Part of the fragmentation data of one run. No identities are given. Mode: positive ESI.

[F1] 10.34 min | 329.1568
{"msms": [[94.961, 0.05], [98.996, 1.00], [123.021, 0.16], [137.072, 0.06], [174.937, 0.09], [176.887, 0.04], [183.007, 0.04], [222.172, 0.05], [239.922, 0.05], [240.232, 0.04], [254.950, 0.07], [255.252, 0.07]]}

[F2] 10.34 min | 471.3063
{"msms": [[81.018, 0.10], [82.984, 0.08], [102.107, 1.00], [121.125, 0.06], [123.068, 0.39], [124.144, 0.07], [133.046, 0.29], [146.947, 0.09], [165.097, 0.09], [184.040, 0.19], [193.034, 0.09], [201.933, 0.07], [209.076, 0.08], [216.024, 0.07], [275.883, 0.06], [291.120, 0.09], [331.068, 0.13], [338.940, 0.07], [371.165, 0.67], [424.229, 0.11], [453.317, 0.27], [454.295, 0.16]]}

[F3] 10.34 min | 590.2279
{"msms": [[88.088, 0.12], [123.008, 0.04], [142.036, 1.00]]}

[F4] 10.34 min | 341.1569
{"msms": [[54.922, 0.13], [81.029, 0.07], [91.039, 0.35], [99.042, 1.00], [122.990, 0.05], [133.035, 0.16], [165.111, 0.05], [177.041, 0.85], [209.065, 0.06], [249.213, 0.04], [323.226, 0.08], [324.944, 0.19]]}

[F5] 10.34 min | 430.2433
{"msms": [[80.982, 0.05], [98.997, 0.13], [107.060, 0.06], [117.115, 0.10], [118.099, 0.06], [119.108, 1.00], [120.057, 0.28], [123.086, 0.11], [133.050, 0.09], [134.073, 0.05], [135.094, 0.46], [136.051, 0.11], [202.175, 0.06], [218.087, 0.09], [321.366, 0.06], [361.144, 0.06], [362.005, 0.05], [414.159, 0.15]]}

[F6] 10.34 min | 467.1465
{"msms": [[83.038, 0.05], [84.064, 0.04], [149.063, 0.04], [166.194, 0.07], [181.021, 0.15], [237.186, 0.05], [335.266, 0.05], [337.105, 0.13], [338.064, 0.06], [339.194, 0.05], [355.189, 0.11], [393.161, 0.26], [394.104, 1.00], [407.057, 0.05], [411.054, 0.43], [414.057, 0.07], [414.435, 0.04], [449.237, 0.05], [449.737, 0.06], [450.077, 0.12]]}

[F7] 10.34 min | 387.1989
{"msms": [[123.025, 0.21], [148.972, 0.30], [151.000, 0.23], [161.902, 0.33], [166.997, 0.24], [218.006, 0.20], [221.052, 0.31], [222.054, 0.15], [223.092, 0.37], [225.083, 0.66], [226.029, 0.22], [227.103, 1.00], [229.142, 0.15], [238.844, 0.23], [239.255, 0.19], [241.074, 0.42], [245.951, 0.23], [255.236, 0.18], [298.004, 0.19], [299.111, 0.24], [301.173, 0.40], [341.248, 0.15]]}

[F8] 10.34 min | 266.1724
{"msms": [[56.961, 1.00], [69.049, 0.37], [81.014, 0.38], [83.067, 0.39], [84.952, 0.37], [97.035, 0.49], [99.022, 0.56], [107.010, 0.35], [109.036, 0.74], [120.964, 0.34], [123.130, 0.78], [133.039, 0.66], [135.083, 0.35], [137.007, 0.37], [147.073, 0.33], [149.022, 0.43], [150.814, 0.35], [165.047, 0.34], [179.063, 0.33], [207.020, 0.37], [225.168, 0.46], [249.098, 0.62]]}

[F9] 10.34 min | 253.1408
{"msms": [[56.977, 0.61], [68.947, 0.28], [81.051, 0.25], [95.057, 0.32], [97.018, 0.34], [99.000, 0.76], [106.957, 0.26], [109.146, 0.26], [121.006, 0.30], [123.077, 0.46], [136.971, 0.28], [141.041, 0.54], [150.969, 0.27], [155.051, 0.21], [161.095, 0.22], [179.066, 0.48], [182.044, 0.32], [193.207, 0.22], [197.049, 1.00], [211.162, 0.23], [228.961, 0.43], [235.283, 0.32]]}

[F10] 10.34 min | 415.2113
{"msms": [[72.995, 0.08], [81.042, 0.11], [83.029, 0.06], [85.098, 0.07], [91.117, 0.07], [99.025, 0.06], [101.053, 0.07], [101.975, 0.07], [110.939, 0.07], [119.052, 1.00], [120.135, 0.53], [128.955, 0.12], [135.071, 0.07], [142.928, 0.09], [146.885, 0.07], [158.952, 0.11], [202.099, 0.58], [216.180, 1.00], [284.132, 0.08], [345.023, 0.06], [345.947, 0.16], [398.261, 0.08]]}

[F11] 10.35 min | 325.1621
{"msms": [[56.941, 0.34], [81.112, 0.26], [85.085, 0.24], [98.979, 0.27], [109.140, 0.67], [121.155, 0.42], [123.063, 0.69], [132.966, 0.27], [137.069, 0.47], [138.952, 0.25], [144.984, 0.32], [151.033, 0.25], [170.975, 0.26], [193.082, 0.37], [195.099, 0.31], [209.010, 0.37], [223.177, 0.26], [237.140, 0.56], [251.053, 1.00], [265.179, 0.46], [289.103, 0.53], [307.122, 0.90]]}

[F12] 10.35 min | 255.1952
{"msms": [[56.999, 0.25], [69.102, 0.10], [83.075, 0.11], [85.031, 0.11], [90.989, 0.23], [95.026, 0.17], [107.123, 0.10], [109.026, 0.39], [111.147, 0.11], [121.121, 0.09], [123.045, 0.12], [125.096, 0.09], [135.041, 0.17], [139.029, 0.19], [149.037, 0.24], [151.088, 0.32], [167.037, 0.19], [191.136, 0.14], [193.172, 0.08], [195.121, 1.00], [199.182, 0.11], [237.073, 0.11]]}

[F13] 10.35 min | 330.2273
{"msms": [[54.896, 0.15], [56.951, 0.29], [74.055, 0.17], [81.090, 0.29], [83.974, 0.16], [85.018, 0.45], [86.081, 0.15], [91.076, 0.72], [95.009, 0.14], [98.964, 0.33], [102.124, 0.16], [115.082, 0.87], [123.148, 0.97], [138.049, 0.13], [148.978, 0.46], [190.063, 0.25], [221.083, 0.16], [267.199, 0.12], [277.276, 0.13], [295.244, 0.12], [312.244, 0.13], [330.231, 1.00]]}

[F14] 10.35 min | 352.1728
{"msms": [[81.039, 0.11], [84.070, 0.07], [85.077, 0.08], [99.061, 1.00], [101.058, 0.05], [102.084, 0.23], [103.132, 0.06], [123.059, 0.24], [124.128, 0.06], [143.104, 0.12], [144.087, 0.04], [145.030, 0.04], [172.935, 0.06], [184.093, 0.07], [193.099, 0.08], [193.861, 0.07], [202.098, 0.19], [203.135, 0.08], [212.054, 0.35], [229.039, 0.07], [285.862, 0.04], [296.056, 0.05]]}

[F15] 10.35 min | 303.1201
{"msms": [[56.929, 0.26], [58.005, 0.48], [80.989, 0.50], [84.027, 0.34], [95.089, 0.38], [99.093, 0.92], [100.008, 0.54], [102.070, 1.00], [107.138, 0.31], [121.087, 0.25], [123.083, 0.87], [145.167, 0.44], [154.949, 0.29], [165.095, 0.37], [173.045, 0.28], [202.054, 0.95], [203.076, 0.35], [215.114, 0.28], [229.033, 0.32], [243.255, 0.32], [257.074, 0.43], [285.250, 0.83]]}

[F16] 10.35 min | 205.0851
{"msms": [[164.003, 0.41], [164.985, 1.00]]}

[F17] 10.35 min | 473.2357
{"msms": [[97.092, 0.24], [99.030, 0.28], [102.016, 1.00], [123.086, 0.88], [133.021, 0.32], [137.054, 0.28], [164.917, 0.37], [202.186, 0.30], [216.176, 0.29], [217.267, 0.29], [255.055, 0.31], [267.112, 0.33], [302.325, 0.38], [326.659, 0.33], [341.180, 0.25], [355.019, 0.23], [373.291, 0.35], [385.261, 0.27], [387.215, 0.29], [398.973, 0.35], [446.279, 0.25], [455.132, 0.69]]}

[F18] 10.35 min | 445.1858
{"msms": [[71.020, 0.08], [72.976, 0.27], [91.038, 0.25], [119.055, 0.12], [133.027, 0.27], [139.075, 0.09], [146.890, 0.06], [149.017, 0.30], [167.035, 0.21], [185.113, 0.16], [186.129, 0.08], [203.096, 0.54], [204.128, 0.29], [221.062, 0.05], [223.162, 0.05], [225.032, 0.10], [239.069, 0.05], [241.015, 0.06], [325.231, 0.05], [341.001, 0.21], [342.964, 0.07], [359.017, 1.00]]}

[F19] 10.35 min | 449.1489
{"msms": [[83.079, 0.05], [99.004, 0.12], [123.089, 0.08], [210.920, 0.05], [337.101, 0.34], [338.051, 0.61], [393.033, 0.21], [394.040, 1.00], [414.249, 0.16], [415.122, 0.06]]}

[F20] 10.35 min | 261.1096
{"msms": [[56.942, 0.38], [80.975, 0.64], [95.101, 0.74], [99.006, 0.36], [107.119, 0.35], [121.010, 0.51], [133.119, 0.45], [135.048, 0.50], [145.036, 0.40], [147.021, 0.36], [149.041, 0.58], [155.086, 0.34], [158.925, 0.40], [161.058, 0.46], [165.034, 0.49], [173.166, 0.43], [201.108, 0.56], [203.080, 0.38], [205.152, 0.38], [215.155, 0.35], [219.016, 0.70], [243.091, 1.00]]}

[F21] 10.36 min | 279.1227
{"msms": [[57.033, 0.14], [149.021, 1.00], [219.016, 0.07], [279.119, 0.33]]}

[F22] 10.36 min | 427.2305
{"msms": [[56.969, 0.08], [71.054, 0.15], [121.096, 0.12], [139.120, 0.29], [185.144, 0.26], [203.059, 1.00]]}

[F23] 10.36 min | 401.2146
{"msms": [[71.011, 0.17], [81.016, 0.16], [82.973, 0.21], [83.975, 0.17], [111.063, 0.21], [121.106, 0.16], [123.042, 1.00], [136.986, 0.48], [165.137, 0.23], [179.090, 0.23], [197.100, 0.56], [202.197, 0.18], [239.197, 0.18], [255.050, 0.20], [270.850, 0.16], [289.177, 0.18], [311.234, 0.16], [327.187, 0.26], [340.779, 0.17], [341.398, 0.34], [355.161, 0.22], [383.281, 0.51]]}

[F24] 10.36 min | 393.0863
{"msms": [[57.034, 0.08], [83.004, 0.20], [150.971, 0.04], [162.967, 0.05], [336.965, 1.00]]}

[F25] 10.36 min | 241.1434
{"msms": [[54.966, 0.66], [57.037, 1.00], [68.999, 0.89], [71.037, 0.35], [81.008, 0.39], [83.084, 0.48], [93.056, 0.29], [95.102, 0.54], [99.089, 0.29], [105.092, 0.41], [107.041, 0.30], [109.074, 0.38], [121.124, 0.44], [123.032, 0.29], [138.973, 0.36], [153.043, 0.32], [181.013, 0.39], [185.184, 0.63], [194.979, 0.55], [198.937, 0.35], [213.119, 0.39], [222.988, 0.43]]}

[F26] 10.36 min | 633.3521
{"msms": [[123.128, 0.48], [136.142, 0.10], [161.921, 0.09], [202.093, 0.79], [216.088, 1.00], [284.137, 0.12], [284.769, 0.21], [285.203, 0.13], [325.786, 0.37], [367.133, 0.12], [383.336, 0.08], [397.913, 0.09], [419.215, 0.33], [425.736, 0.49], [426.209, 0.25], [432.710, 0.24], [485.351, 0.28], [499.289, 0.11], [526.311, 0.52], [526.637, 0.09], [533.388, 0.38], [598.215, 0.09]]}

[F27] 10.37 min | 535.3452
{"msms": [[61.894, 1.00], [84.026, 0.17], [123.069, 0.21], [166.078, 0.13], [221.135, 0.32], [222.099, 0.15], [223.172, 0.20], [227.035, 0.29], [229.223, 0.13], [238.982, 0.26], [240.113, 0.16], [241.054, 0.21], [285.121, 0.24], [302.235, 0.14], [326.111, 0.13], [334.671, 0.36], [383.047, 0.17], [439.973, 0.41], [440.496, 0.15], [485.195, 0.19], [517.437, 0.13], [518.154, 0.18]]}

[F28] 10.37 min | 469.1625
{"msms": [[86.122, 0.07], [102.096, 0.24], [123.075, 0.16], [133.016, 0.21], [143.156, 0.06], [168.096, 0.07], [184.134, 0.10], [202.035, 0.06], [279.077, 0.06], [290.709, 0.05], [319.170, 0.37], [341.017, 0.05], [347.105, 0.06], [395.125, 0.05], [409.199, 0.08], [422.164, 0.13], [423.163, 0.47], [427.176, 0.04], [439.070, 0.07], [441.446, 0.05], [451.250, 0.51], [452.211, 1.00]]}

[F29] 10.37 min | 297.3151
{"msms": [[54.921, 0.07], [56.982, 0.07], [68.955, 0.07], [70.993, 0.04], [73.043, 0.05], [83.088, 0.07], [90.993, 0.04], [105.049, 0.06], [107.129, 0.05], [111.146, 0.04], [133.094, 1.00], [164.990, 0.28], [225.125, 0.08], [227.091, 0.22], [279.144, 0.07]]}

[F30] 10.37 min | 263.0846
{"msms": [[81.029, 0.04], [95.063, 0.05], [107.052, 0.04], [123.112, 0.05], [147.106, 0.04], [149.002, 0.04], [163.016, 0.17], [164.032, 0.27], [165.078, 0.13], [203.068, 0.05], [217.125, 0.04], [221.069, 1.00], [245.082, 0.10]]}

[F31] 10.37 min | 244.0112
{"msms": [[54.986, 0.76], [56.961, 0.13], [69.040, 0.13], [72.934, 0.23], [81.013, 0.22], [83.011, 1.00], [85.050, 0.17], [86.102, 0.08], [95.061, 0.16], [97.114, 0.13], [102.104, 0.24], [103.097, 0.09], [107.077, 0.15], [112.025, 0.10], [121.055, 0.13], [159.955, 0.20], [163.094, 0.26], [180.151, 0.36], [181.062, 0.11], [202.034, 0.10], [208.176, 0.09], [226.184, 0.61]]}

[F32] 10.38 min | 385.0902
{"msms": [[73.029, 0.15], [81.058, 0.09], [84.082, 0.08], [91.094, 0.13], [99.060, 0.08], [102.061, 0.42], [123.124, 0.30], [149.096, 0.20], [166.987, 0.19], [184.108, 0.18], [193.150, 0.11], [202.079, 0.38], [221.039, 0.30], [225.041, 1.00], [227.102, 0.17], [239.054, 0.45], [284.209, 0.08], [284.692, 0.16], [285.280, 0.17], [295.077, 0.12], [299.101, 0.21], [335.063, 0.09]]}

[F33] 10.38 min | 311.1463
{"msms": [[57.047, 0.07], [68.959, 0.04], [73.069, 0.20], [83.095, 0.05], [85.051, 0.05], [91.019, 0.16], [109.137, 0.05], [123.086, 0.08], [147.006, 0.09], [221.055, 0.73], [225.027, 0.41], [237.087, 0.06], [239.021, 1.00], [250.983, 0.07], [293.173, 0.11]]}

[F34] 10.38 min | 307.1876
{"msms": [[56.975, 0.61], [58.936, 0.31], [70.997, 0.26], [84.999, 0.25], [95.043, 0.38], [99.032, 0.33], [109.112, 0.64], [119.118, 0.25], [121.060, 0.74], [123.039, 0.49], [133.059, 0.38], [135.050, 0.32], [144.968, 0.30], [148.969, 0.49], [151.040, 0.29], [163.069, 0.44], [165.086, 0.54], [203.058, 0.26], [247.213, 0.49], [249.280, 0.36], [271.321, 0.51], [289.190, 1.00]]}

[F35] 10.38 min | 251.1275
{"msms": [[58.938, 1.00], [81.091, 0.05], [95.037, 0.11], [99.053, 0.30], [107.023, 0.05], [109.138, 0.06], [119.146, 0.04], [120.083, 0.08], [121.076, 0.05], [123.139, 0.06], [135.088, 0.07], [145.024, 0.04], [149.063, 0.33], [153.032, 0.08], [163.041, 0.06], [191.235, 0.06], [193.043, 0.05], [205.051, 0.06], [209.019, 0.06], [232.894, 0.11], [233.247, 0.07]]}

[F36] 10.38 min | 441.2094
{"msms": [[81.044, 0.05], [83.927, 0.07], [99.061, 1.00], [102.119, 0.12], [119.075, 0.05], [123.083, 0.34], [136.940, 0.08], [140.025, 0.12], [142.985, 0.06], [184.232, 0.20], [193.213, 0.06], [197.087, 0.06], [202.122, 0.18], [234.003, 0.07], [237.028, 0.06], [253.157, 0.05], [255.099, 0.09], [285.138, 0.10], [317.961, 0.10], [345.179, 0.05], [352.158, 0.38], [423.155, 0.13]]}

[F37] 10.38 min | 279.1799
{"msms": [[56.993, 0.13], [149.013, 1.00], [218.988, 0.04]]}

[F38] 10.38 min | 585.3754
{"msms": [[86.962, 0.94], [97.028, 0.32], [99.020, 0.31], [101.990, 1.00], [114.967, 0.30], [117.114, 0.32], [124.091, 0.26], [129.996, 0.35], [184.202, 0.58], [202.124, 0.93], [254.991, 0.24], [283.955, 0.71], [284.977, 0.47], [371.221, 0.27], [372.224, 0.24], [377.852, 0.30], [386.195, 0.47], [389.692, 0.27], [406.671, 0.24], [464.391, 0.36], [486.062, 0.35], [551.393, 0.32]]}

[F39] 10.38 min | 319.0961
{"msms": [[80.984, 0.20], [95.047, 0.16], [99.006, 0.78], [109.083, 0.16], [111.066, 0.15], [121.042, 1.00], [123.115, 0.26], [135.006, 0.16], [143.086, 0.15], [148.928, 0.18], [165.063, 0.16], [173.099, 0.12], [201.968, 0.12], [202.960, 0.27], [217.110, 0.13], [224.928, 0.54], [244.945, 0.14], [255.160, 0.12], [273.123, 0.14], [283.050, 0.13], [290.974, 0.11], [301.136, 0.25]]}

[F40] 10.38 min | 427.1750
{"msms": [[56.979, 0.10], [71.078, 0.15], [81.093, 0.04], [121.071, 0.12], [139.087, 0.31], [185.082, 0.29], [203.178, 1.00]]}

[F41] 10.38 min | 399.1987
{"msms": [[54.963, 0.38], [56.985, 0.89], [71.083, 0.40], [81.084, 0.20], [83.040, 0.62], [84.110, 0.19], [85.068, 0.35], [101.022, 0.60], [102.128, 0.54], [111.064, 0.65], [123.148, 0.77], [129.040, 0.41], [143.005, 0.61], [147.018, 0.26], [184.175, 0.40], [193.154, 0.28], [198.985, 1.00], [202.138, 0.84], [212.988, 0.92], [246.125, 0.24], [255.087, 0.20], [299.297, 0.33]]}

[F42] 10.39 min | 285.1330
{"msms": [[56.973, 0.30], [63.008, 0.29], [66.972, 0.27], [68.966, 0.26], [81.110, 0.44], [84.031, 1.00], [85.060, 0.29], [95.039, 0.36], [99.024, 0.72], [109.096, 0.33], [122.963, 0.40], [124.940, 0.33], [142.027, 0.38], [144.083, 0.27], [145.108, 0.43], [159.934, 0.27], [161.055, 0.45], [202.083, 0.68], [225.034, 0.37], [239.070, 0.30], [267.151, 0.60], [269.001, 0.29]]}

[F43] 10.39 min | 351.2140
{"msms": [[57.037, 0.19], [61.931, 0.12], [81.022, 0.34], [84.072, 0.23], [85.107, 0.16], [102.129, 1.00], [123.149, 0.86], [128.131, 0.08], [142.993, 0.39], [145.062, 0.12], [162.093, 0.08], [184.155, 0.51], [193.183, 0.60], [202.088, 0.99], [228.125, 0.12], [234.105, 0.13], [245.107, 0.20], [285.166, 0.14], [302.119, 0.27], [317.858, 0.14], [324.244, 0.13], [334.811, 0.27]]}

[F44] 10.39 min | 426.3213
{"msms": [[56.962, 0.25], [80.963, 0.27], [84.099, 0.56], [95.094, 0.31], [100.137, 0.23], [100.944, 0.63], [102.095, 0.79], [123.155, 0.88], [124.020, 0.27], [184.047, 0.40], [202.162, 1.00], [210.098, 0.30], [228.191, 0.36], [229.064, 0.58], [271.009, 0.78], [285.108, 0.48], [302.174, 0.65], [317.907, 0.36], [326.313, 0.52], [326.998, 0.23], [355.295, 0.99], [373.288, 0.29]]}

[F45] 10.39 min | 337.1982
{"msms": [[56.983, 0.11], [57.997, 0.10], [64.935, 0.08], [81.068, 0.14], [83.057, 1.00], [102.040, 0.13], [123.132, 0.34], [141.103, 0.09], [150.932, 0.19], [159.125, 0.12], [163.059, 0.12], [171.060, 0.12], [174.963, 0.14], [193.039, 0.12], [202.161, 0.27], [203.042, 0.09], [227.053, 0.14], [249.200, 0.13], [277.146, 0.13], [301.160, 0.10], [318.990, 0.09], [319.359, 0.12]]}

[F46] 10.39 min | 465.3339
{"msms": [[119.019, 1.00], [120.071, 0.60], [123.074, 0.17], [133.070, 0.69], [134.052, 0.53], [135.131, 0.35], [149.127, 0.28], [151.071, 0.69], [152.094, 0.42], [166.971, 0.39], [167.984, 0.36], [284.684, 0.21], [323.147, 0.17], [344.176, 0.17], [360.113, 0.20], [360.856, 0.29], [361.761, 0.31], [362.110, 0.53], [391.160, 0.36], [432.208, 0.19], [447.146, 0.32], [448.079, 0.21]]}

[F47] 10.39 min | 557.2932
{"msms": [[99.956, 0.28], [114.939, 0.34], [123.075, 1.00], [137.029, 0.31], [151.073, 0.26], [164.960, 0.24], [180.987, 0.55], [195.119, 0.37], [196.994, 0.23], [211.144, 0.36], [216.087, 0.46], [235.092, 0.26], [239.094, 0.29], [287.020, 0.28], [295.185, 0.35], [335.097, 0.42], [342.885, 0.28], [343.235, 0.56], [369.109, 0.32], [384.044, 0.29], [423.082, 0.29], [539.319, 0.32]]}

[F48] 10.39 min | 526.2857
{"msms": [[84.099, 0.11], [100.125, 0.05], [102.035, 0.63], [123.045, 0.19], [166.085, 0.06], [184.140, 0.23], [202.129, 0.15], [234.152, 0.05], [284.119, 0.09], [284.702, 0.20], [302.121, 0.07], [325.739, 0.15], [334.722, 0.31], [375.717, 1.00], [385.311, 0.14], [426.339, 0.14], [456.364, 0.10], [467.246, 0.04], [476.401, 0.77], [485.232, 0.11]]}

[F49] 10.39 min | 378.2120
{"msms": [[56.976, 0.23], [81.100, 0.48], [83.050, 0.30], [85.042, 0.31], [96.976, 0.20], [121.004, 0.20], [123.111, 0.94], [125.064, 0.42], [143.125, 0.34], [184.102, 0.43], [195.064, 0.24], [202.159, 1.00], [216.071, 0.41], [232.117, 0.41], [250.103, 0.67], [260.100, 0.32], [277.118, 0.29], [284.697, 0.43], [319.095, 0.24], [321.086, 0.42], [325.129, 0.26], [361.086, 0.55]]}

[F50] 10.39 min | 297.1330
{"msms": [[57.017, 0.09], [68.971, 0.09], [71.005, 0.04], [72.979, 0.07], [80.994, 0.08], [83.072, 0.06], [85.096, 0.05], [90.996, 0.07], [94.996, 0.04], [105.013, 0.07], [111.047, 0.05], [133.096, 1.00], [165.041, 0.34], [224.996, 0.10], [226.118, 0.05], [227.010, 0.29], [228.977, 0.04], [279.179, 0.06], [281.100, 0.05], [283.004, 0.07]]}

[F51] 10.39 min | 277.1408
{"msms": [[57.009, 0.59], [94.986, 0.14], [109.008, 0.13], [123.156, 0.13], [132.980, 0.19], [134.979, 0.17], [137.083, 0.18], [147.075, 0.13], [149.042, 0.15], [156.953, 0.49], [159.108, 0.15], [161.030, 0.20], [165.159, 0.36], [171.170, 0.31], [175.119, 0.22], [179.049, 0.17], [193.105, 0.14], [202.982, 0.22], [217.059, 0.23], [221.102, 0.74], [235.095, 1.00], [249.206, 0.14]]}

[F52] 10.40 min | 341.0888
{"msms": [[54.912, 0.08], [73.077, 0.55], [91.037, 0.39], [99.112, 0.53], [123.134, 0.08], [133.048, 0.21], [137.040, 0.04], [165.022, 0.08], [177.056, 1.00], [209.124, 0.06], [267.063, 0.04], [323.069, 0.06], [324.703, 0.08], [325.121, 0.09]]}

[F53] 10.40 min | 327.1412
{"msms": [[56.955, 0.05], [69.074, 0.03], [94.990, 0.05], [99.051, 0.78], [109.132, 0.03], [121.090, 0.04], [123.085, 0.07], [137.125, 0.04], [153.051, 0.09], [163.083, 0.04], [174.994, 0.08], [215.044, 0.05], [229.055, 0.05], [233.016, 0.14], [251.050, 0.08], [309.157, 0.05], [327.140, 1.00]]}

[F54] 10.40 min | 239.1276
{"msms": [[56.934, 0.56], [58.905, 0.17], [69.049, 0.16], [72.948, 0.26], [81.067, 0.17], [89.077, 0.38], [91.109, 0.49], [95.072, 0.29], [105.001, 0.54], [121.023, 0.17], [123.038, 0.29], [133.010, 0.33], [137.036, 0.16], [151.049, 0.15], [161.091, 0.17], [163.093, 0.17], [165.059, 0.25], [179.125, 0.24], [183.120, 0.12], [193.111, 0.21], [197.069, 0.15], [221.128, 1.00]]}

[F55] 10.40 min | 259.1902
{"msms": [[68.940, 0.40], [71.075, 0.45], [95.076, 0.57], [96.988, 0.43], [99.021, 0.52], [109.138, 0.47], [128.917, 1.00], [146.967, 0.50], [158.944, 0.66], [166.981, 0.57], [171.085, 0.44], [173.121, 0.61], [175.017, 0.46], [185.044, 0.43], [199.012, 0.48], [201.139, 0.42], [213.158, 0.64], [214.861, 0.49], [215.191, 0.43], [216.935, 0.46], [231.144, 0.40], [240.976, 0.65]]}

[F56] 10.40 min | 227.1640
{"msms": [[54.928, 1.00], [56.971, 0.06], [69.050, 0.10], [72.973, 0.20], [81.048, 0.05], [83.044, 0.52], [84.968, 0.05], [95.029, 0.11], [107.037, 0.06], [109.068, 0.13], [121.079, 0.07], [123.070, 0.06], [135.167, 0.04], [149.113, 0.05], [151.138, 0.05]]}

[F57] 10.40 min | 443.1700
{"msms": [[72.974, 0.12], [74.014, 0.08], [80.967, 0.08], [90.994, 0.10], [119.023, 0.16], [123.052, 0.30], [133.035, 0.44], [137.053, 0.16], [147.003, 0.10], [149.059, 0.34], [166.932, 0.29], [177.169, 0.10], [179.085, 0.06], [221.015, 0.93], [239.089, 1.00], [255.152, 0.13], [281.068, 0.06], [284.885, 0.09], [298.993, 0.31], [342.977, 0.07], [355.040, 0.22], [369.301, 0.07]]}

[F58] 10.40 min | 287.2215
{"msms": [[62.920, 0.11], [69.007, 0.29], [82.983, 0.09], [85.039, 0.16], [97.068, 0.11], [99.061, 0.49], [111.142, 0.21], [113.068, 0.21], [125.006, 0.12], [135.052, 0.16], [136.074, 0.11], [160.968, 0.11], [162.037, 0.11], [171.094, 0.10], [172.980, 0.09], [185.084, 0.11], [201.044, 0.56], [202.045, 1.00], [227.197, 0.15], [245.007, 0.10], [259.010, 0.09], [269.105, 0.25]]}

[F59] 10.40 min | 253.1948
{"msms": [[56.938, 0.52], [69.040, 0.18], [81.062, 0.31], [83.021, 0.17], [95.040, 0.51], [96.981, 0.29], [98.993, 1.00], [107.102, 0.25], [109.123, 0.25], [120.978, 0.26], [123.127, 0.34], [133.088, 0.17], [141.040, 0.58], [159.080, 0.20], [174.989, 0.22], [179.076, 0.68], [182.212, 0.29], [193.111, 0.20], [197.059, 0.91], [207.134, 0.21], [225.133, 0.27], [235.092, 0.32]]}

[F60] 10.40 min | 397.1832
{"msms": [[57.009, 1.00], [69.060, 0.70], [80.971, 0.70], [99.061, 0.62], [109.103, 0.76], [118.878, 0.94], [121.023, 0.82], [140.051, 0.63], [164.875, 0.66], [183.029, 0.90], [193.163, 0.78], [197.039, 0.72], [205.261, 0.92], [209.121, 0.81], [215.046, 0.57], [266.995, 0.90], [309.012, 0.70], [323.092, 0.82], [337.243, 0.98], [361.300, 0.58], [379.044, 0.76], [379.397, 0.92]]}

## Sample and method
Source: Homo sapiens
MS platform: Orbitrap Eclipse
Preparation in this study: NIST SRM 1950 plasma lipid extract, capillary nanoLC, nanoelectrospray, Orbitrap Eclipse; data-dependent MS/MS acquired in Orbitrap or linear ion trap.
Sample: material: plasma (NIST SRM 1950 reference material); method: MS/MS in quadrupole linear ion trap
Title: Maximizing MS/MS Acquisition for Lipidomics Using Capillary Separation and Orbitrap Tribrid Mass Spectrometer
